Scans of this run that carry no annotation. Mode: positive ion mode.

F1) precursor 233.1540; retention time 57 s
strong (>30%): 116.077 118.092 198.935 216.944
medium (5-30%): 74.065 116.054 117.079 158.933 168.927 174.991 176.942 186.939 194.953 203.945 204.952 208.933 212.927

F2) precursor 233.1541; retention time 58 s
strong (>30%): 116.077 118.092 216.945
medium (5-30%): 88.082 100.082 119.097 158.934 168.931 174.991 176.944 186.942 193.952 194.954 198.936 201.931 203.942 204.950
weak (<5%): 72.055 230.939

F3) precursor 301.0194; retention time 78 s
strong (>30%): 185.087 186.095 221.063
medium (5-30%): 107.067 108.074 170.074 187.099 194.912 204.037 206.032 212.925 213.925 219.050 223.061 230.936 248.945 249.943 261.915 263.911 266.955 269.925 290.900

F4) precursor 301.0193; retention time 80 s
strong (>30%): 185.088 186.096 221.061
medium (5-30%): 108.074 187.099 194.913 204.036 212.924 219.046 223.061 230.935 248.944 249.945 260.923 261.919 263.908 266.952 270.923

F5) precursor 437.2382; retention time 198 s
strong (>30%): 437.237
medium (5-30%): 228.022 246.031 350.879 368.892 378.871 386.898 396.887
weak (<5%): 336.923 380.880

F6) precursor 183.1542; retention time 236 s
strong (>30%): 72.089 174.991
medium (5-30%): 73.093 84.968 97.976 113.971 116.978 133.985 138.969 156.977 158.975 176.985

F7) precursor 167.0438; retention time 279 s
strong (>30%): 84.967
medium (5-30%): 102.976 120.986 142.990
weak (<5%): 138.996 156.979

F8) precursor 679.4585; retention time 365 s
strong (>30%): 679.462
weak (<5%): 567.763

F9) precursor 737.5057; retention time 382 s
strong (>30%): 737.503
weak (<5%): 735.487

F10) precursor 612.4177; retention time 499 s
strong (>30%): 612.415 612.917
medium (5-30%): 611.384

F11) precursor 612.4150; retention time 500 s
strong (>30%): 612.414

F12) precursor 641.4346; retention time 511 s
strong (>30%): 641.438
medium (5-30%): 117.096
weak (<5%): 175.137

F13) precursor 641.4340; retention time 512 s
strong (>30%): 641.437
medium (5-30%): 117.096 175.136
weak (<5%): 460.791

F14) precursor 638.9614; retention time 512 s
strong (>30%): 108.093 117.097 175.139

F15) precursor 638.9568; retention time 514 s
strong (>30%): 560.770 637.444

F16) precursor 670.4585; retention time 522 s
strong (>30%): 670.458
medium (5-30%): 117.097 175.142
weak (<5%): 186.133

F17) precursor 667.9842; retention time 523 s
strong (>30%): 117.100 175.141 233.178

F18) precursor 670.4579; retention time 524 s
strong (>30%): 670.457
weak (<5%): 117.095 177.126

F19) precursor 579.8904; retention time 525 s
strong (>30%): 87.051 450.827 559.366

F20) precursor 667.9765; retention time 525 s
strong (>30%): 117.097 175.136 186.129

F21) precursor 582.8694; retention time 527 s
strong (>30%): 87.051 582.870
medium (5-30%): 559.367 559.864

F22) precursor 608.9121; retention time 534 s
strong (>30%): 87.051
medium (5-30%): 203.133 341.184 588.393 588.891

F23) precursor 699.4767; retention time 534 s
strong (>30%): 699.481
medium (5-30%): 117.097 184.077 696.211 696.475 696.723
weak (<5%): 133.092

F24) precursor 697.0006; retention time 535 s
strong (>30%): 117.096 175.138 186.130 233.179 695.470

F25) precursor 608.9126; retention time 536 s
strong (>30%): 87.052
medium (5-30%): 117.099 203.129 588.393

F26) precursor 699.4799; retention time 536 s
strong (>30%): 699.479
medium (5-30%): 184.077 696.226
weak (<5%): 117.098 175.140 233.174 695.969 696.466

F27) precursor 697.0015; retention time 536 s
strong (>30%): 108.092 117.098 175.138 233.177 460.808 519.338 545.373

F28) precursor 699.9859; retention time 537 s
strong (>30%): 699.982
medium (5-30%): 117.098 184.078 233.182 447.292 696.469
weak (<5%): 175.139 313.205 698.456

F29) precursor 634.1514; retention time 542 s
strong (>30%): 634.150
medium (5-30%): 87.050 117.095 175.137 224.067 225.063 226.958 227.044 233.176 299.068 302.063 336.069 358.072 380.248 409.267 438.295 460.819 525.359 631.410

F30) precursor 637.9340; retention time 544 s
strong (>30%): 87.051 635.146 636.153
medium (5-30%): 117.097 261.173 341.194 380.246 417.252 438.288 617.406 634.455 637.943

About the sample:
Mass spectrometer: impact
Run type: blank
Method: LC-MS C18 positive ESI, maXis Impact
Keywords: Chagas, fecal, Trypanosoma cruzi
